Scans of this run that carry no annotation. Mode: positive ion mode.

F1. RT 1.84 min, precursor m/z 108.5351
m/e	87.0031	88.5059	98.5117
rel_int	0.331	0.292	1.000

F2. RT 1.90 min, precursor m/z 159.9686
m/e	99.0869	100.9338	107.8922	113.9593	117.9774	130.9653	131.9734	140.9611	141.0886	141.9603	143.0410	143.9960	159.9721
rel_int	0.434	0.273	0.042	0.308	0.322	0.357	0.482	0.469	0.357	0.650	0.448	0.280	1.000

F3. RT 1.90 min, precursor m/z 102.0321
m/e	88.0232	90.5282	92.1846	97.0279	99.5316	100.0311
rel_int	1.000	0.339	0.198	0.276	0.349	0.370

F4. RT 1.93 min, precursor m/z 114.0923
m/e	113.0952	113.9403	114.0613	114.0917
rel_int	0.115	0.168	0.176	1.000

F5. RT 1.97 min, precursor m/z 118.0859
m/e	83.7428	118.0849
rel_int	0.087	1.000

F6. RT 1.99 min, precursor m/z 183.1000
m/e	93.0686	95.0835	97.9669	113.9668	118.9402	123.0445	123.0820	125.0593	125.9814	131.9754	141.9557	143.9913	144.0677	147.0850	148.9788	149.9850	159.9692	164.9942	165.0541	166.0992	167.1153	177.9789	183.0966
rel_int	0.262	0.209	0.262	0.432	0.175	0.219	0.281	0.209	0.194	0.223	0.520	0.350	0.107	0.374	0.262	0.248	1.000	0.257	0.219	0.248	0.151	0.713	0.655

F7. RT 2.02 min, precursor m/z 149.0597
m/e	122.0256	130.9721	131.0654	138.0437
rel_int	0.861	0.945	0.722	1.000

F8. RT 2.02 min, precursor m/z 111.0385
m/e	87.0022	90.0008	96.0708	97.0259	99.0088	101.1237	106.0336
rel_int	1.000	1.000	0.371	0.757	0.714	0.971	0.857

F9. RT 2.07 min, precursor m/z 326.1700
m/e	93.0474	112.0867	121.0502	123.0531	136.0759	152.0957	165.1038	184.0720	205.9443	220.0837	231.1549	244.8593	253.1152	259.0800	284.0660	309.2224	310.1249
rel_int	0.826	0.565	0.608	0.884	1.000	0.971	0.565	0.652	0.681	0.898	0.594	0.333	0.507	0.710	0.246	0.507	0.493

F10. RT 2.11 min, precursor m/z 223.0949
m/e	93.0667	137.0612	155.9769	162.0076	177.9797	179.0341	182.9817
rel_int	0.190	1.000	0.793	0.793	0.730	0.904	1.000

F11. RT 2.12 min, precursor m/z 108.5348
m/e	85.8996	87.6477	98.0111	98.5113	104.3679
rel_int	0.018	0.052	0.193	1.000	0.239

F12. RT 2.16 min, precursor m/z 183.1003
m/e	90.9425	97.9681	101.0777	113.9651	114.9610	119.0855	123.0779	125.0648	126.0773	131.9714	137.0634	137.1006	141.9562	144.1034	147.0849	149.0200	153.0563	154.0585	155.1076	159.9684	165.0834	165.0966	177.9804	183.0993
rel_int	0.320	0.456	0.381	0.510	0.326	0.224	0.374	0.490	0.272	0.463	0.374	0.292	0.265	0.388	0.422	0.490	0.374	0.279	0.388	0.667	0.354	0.395	0.367	1.000

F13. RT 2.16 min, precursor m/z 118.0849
m/e	80.9468	99.9536	118.0846
rel_int	0.328	0.230	1.000

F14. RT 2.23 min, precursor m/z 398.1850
m/e	86.0950	97.9799	146.1029	156.0723	166.0428	167.0698	168.0649	177.0604	177.0789	184.0695	209.0773	235.0857	259.0450	270.1978	271.0023	308.2028	308.7545	312.8654	313.1076	313.9036	333.1819	334.1478	336.2004	345.1356	349.9189	352.1947	353.1691	355.2043	356.9937	359.0738	378.0745
rel_int	0.351	0.040	0.232	0.808	0.152	1.000	0.245	0.377	0.265	0.331	0.364	0.252	0.159	0.185	0.371	0.179	0.530	0.079	0.278	0.351	0.510	0.318	0.351	0.576	0.093	0.272	0.258	0.225	0.285	0.325	0.325

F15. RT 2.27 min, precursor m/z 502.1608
m/e	129.1020	137.0595	138.0591	182.0791	186.0871	187.0918	203.0647	208.1069	215.0552	236.0133	241.1503	242.1299	246.0993	249.1085	257.0907	264.0152	276.9878	283.0721	294.9813	300.1973	317.0745	318.0132	323.1493	329.0978	337.1754	344.1161	352.1090	369.1181	410.0483	445.1045	464.1221	469.0215	476.9983	483.3626	484.1758	502.1539
rel_int	0.325	0.440	0.280	0.268	0.370	0.242	0.217	0.357	0.318	0.325	0.510	0.261	0.198	0.350	0.331	0.178	0.229	0.198	0.427	0.229	0.249	0.363	0.217	0.249	0.299	0.261	0.210	0.236	0.249	0.306	0.325	0.249	0.338	0.261	0.236	1.000

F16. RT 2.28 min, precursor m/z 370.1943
m/e	111.0831	117.9753	136.0413	137.0504	138.0567	152.0444	167.0690	184.1721	190.0537	207.1015	210.0645	226.0666	227.0780	245.0868	271.1693	284.1133	295.1862	299.0342	304.0153	307.0871	324.1900	325.1751	326.1940	327.0239	327.2121	333.1401	338.0255	342.1718	344.1604	345.4191	347.2060	349.1906	355.7554	362.4154	368.2135	370.1973
rel_int	0.252	0.306	0.428	0.422	0.102	0.252	0.428	0.150	0.313	0.320	0.347	0.340	0.374	0.422	0.456	0.320	0.354	0.204	0.388	0.231	0.361	0.326	0.259	0.361	0.320	0.306	0.224	0.401	0.299	0.401	0.218	0.272	0.177	0.204	0.313	1.000

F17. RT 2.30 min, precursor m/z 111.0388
m/e	74.9696	87.0031	88.0352	96.0260	97.1121	99.0116	111.0370
rel_int	0.252	0.774	0.090	0.381	0.116	1.000	0.381

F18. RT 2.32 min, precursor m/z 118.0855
m/e	82.9425	118.0856
rel_int	0.328	1.000

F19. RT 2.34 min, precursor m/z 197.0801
m/e	95.0931	97.0631	125.0578	137.0633	151.0399	151.0775	152.0418	167.0483	169.1360	179.0737	179.1242	181.0851	182.0521	197.0773
rel_int	0.246	0.262	0.508	0.333	1.000	0.349	0.373	0.421	0.365	0.825	0.397	0.500	0.389	0.849

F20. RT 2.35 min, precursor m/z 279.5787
m/e	79.0337	96.0590	99.0433	107.0863	110.0670	115.0377	117.0076	130.0454	149.0272	154.0708	163.0388	167.0766	170.0576	187.0970	194.9852	198.0338	200.0222	204.0885	205.0780	206.0242	207.1442	219.0615	223.0487	223.1288	232.0565	234.8692	243.1189	251.0836	259.0533	263.0987	264.1312	268.0651	277.0771	277.2258	277.3085	278.0734
rel_int	0.372	0.513	0.531	0.407	0.522	0.460	0.496	0.513	0.319	0.487	0.513	0.407	0.522	0.496	0.531	0.487	0.575	0.389	0.372	0.460	0.708	0.381	0.752	0.575	0.558	0.336	0.451	0.389	1.000	0.425	0.460	0.965	0.885	0.319	0.327	0.522

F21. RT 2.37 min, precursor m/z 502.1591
m/e	99.9874	120.0768	122.0826	127.0300	153.0953	154.0832	170.0862	184.1153	185.0795	197.0755	207.0671	235.1009	239.0924	240.1386	245.1551	275.0786	277.1035	283.9288	293.0552	297.0161	297.2526	309.1282	317.0884	318.1017	322.8883	335.2060	374.1420	389.0885	411.1115	411.1477	449.1691	458.1624	466.1926	486.2643	500.3087	502.1551
rel_int	0.305	0.253	0.214	0.314	0.233	0.253	0.233	0.186	0.253	0.238	0.205	0.210	0.276	0.243	0.248	0.214	0.186	0.152	0.257	0.219	0.200	0.143	0.157	0.205	0.176	0.162	0.186	0.167	0.219	0.181	0.281	0.167	0.248	0.233	0.272	1.000

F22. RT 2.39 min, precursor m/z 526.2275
m/e	110.0421	135.0738	143.0458	195.1010	201.1063	211.0741	223.0815	225.0982	228.0736	236.0743	247.1138	251.1331	253.0743	263.2792	265.0660	265.1016	275.1084	289.0365	293.1098	311.1157	312.1345	331.1060	339.1008	347.1434	348.1599	351.0354	377.1204	394.2109	421.0543	441.1040	446.0402	460.1306	465.9096	478.1494	492.6857	495.1554
rel_int	0.483	0.417	0.558	1.000	0.675	0.742	0.442	0.400	0.383	0.567	0.367	0.392	0.517	0.467	0.350	0.450	0.442	0.508	0.400	0.375	0.442	0.358	0.400	0.450	0.450	0.417	0.500	0.392	0.392	0.383	0.492	0.400	0.367	0.367	0.375	0.575

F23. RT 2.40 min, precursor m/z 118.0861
m/e	115.9736	118.0866
rel_int	0.239	1.000

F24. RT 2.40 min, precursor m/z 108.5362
m/e	87.0105	90.9501	96.0104	98.0193	99.9496
rel_int	0.279	0.485	1.000	0.588	0.279

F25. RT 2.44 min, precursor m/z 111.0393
m/e	79.0161	87.1143	88.0203	91.0259	96.0123	97.0259	99.0145
rel_int	0.500	0.099	0.538	0.470	0.629	0.462	1.000

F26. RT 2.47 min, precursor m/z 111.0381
m/e	86.9993	88.0203	95.1048	96.0103	97.0337	98.8536	99.0139	100.0311	106.8725
rel_int	0.967	1.000	0.479	0.827	0.455	0.116	0.653	0.215	0.273

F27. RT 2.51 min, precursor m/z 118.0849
m/e	88.9309	106.7225	118.0853
rel_int	0.192	0.021	1.000

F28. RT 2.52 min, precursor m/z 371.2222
m/e	104.0654	110.0650	129.0997	131.0677	133.0873	165.0554	175.0321	183.0084	186.7873	189.1284	194.1091	221.1439	236.1598	241.1348	257.0587	261.0646	266.1513	268.2049	272.9036	283.1723	295.0734	302.0427	309.1667	311.0887	325.0674	338.0107	355.2155	369.1982	369.2249
rel_int	0.319	0.639	0.861	0.681	0.625	0.847	0.486	0.542	0.278	0.625	0.736	0.639	0.666	1.000	0.500	0.694	0.611	0.736	0.555	0.805	0.597	0.500	0.264	0.514	0.958	0.486	0.750	0.666	0.181

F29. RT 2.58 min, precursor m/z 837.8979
m/e	86.0969	191.0691	196.0695	261.1644	265.1114	267.1350	282.1464	323.1494	343.1065	359.0062	370.1772	382.0976	383.1319	386.9547	398.2337	403.0460	405.2120	450.2571	467.1807	467.3096	560.9081	568.2389	579.1856	580.1716	581.1727	586.2782	612.9770	692.3705	710.3779	733.8528	769.8423	808.0095	829.3342	829.8943	836.0195	837.9046
rel_int	0.394	0.423	0.438	0.518	0.423	0.387	0.358	0.372	0.336	0.350	0.401	0.445	0.423	0.343	0.358	0.467	0.365	0.438	0.401	0.336	0.365	0.343	0.423	0.358	0.423	0.343	0.423	0.380	1.000	0.496	0.387	0.460	0.365	0.423	0.394	0.511

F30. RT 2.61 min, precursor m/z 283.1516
m/e	99.1146	107.0945	123.0775	179.0259	180.8712	182.9276	183.1051	188.0746	189.1229	195.0991	205.0182	211.0855	216.0591	221.0226	223.1348	242.0400	247.1262	248.9013	249.1930	251.0952	260.0986	267.1088	267.1407	268.0616	283.1485
rel_int	0.451	0.315	0.321	0.290	0.327	0.074	0.241	0.426	0.414	0.222	0.179	0.426	0.494	0.210	0.271	0.241	0.216	0.167	0.278	0.346	0.358	0.265	0.327	0.432	1.000

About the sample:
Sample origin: Homo sapiens
Mass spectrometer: maXis
Study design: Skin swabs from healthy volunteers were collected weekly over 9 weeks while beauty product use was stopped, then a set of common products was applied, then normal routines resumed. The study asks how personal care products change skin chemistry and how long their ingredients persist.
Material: skin swab, Arm
Clinical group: healthy
Treatment: personal products resumed
Time: week 9
Method: C18 positive ESI, maXis Q-TOF
Project: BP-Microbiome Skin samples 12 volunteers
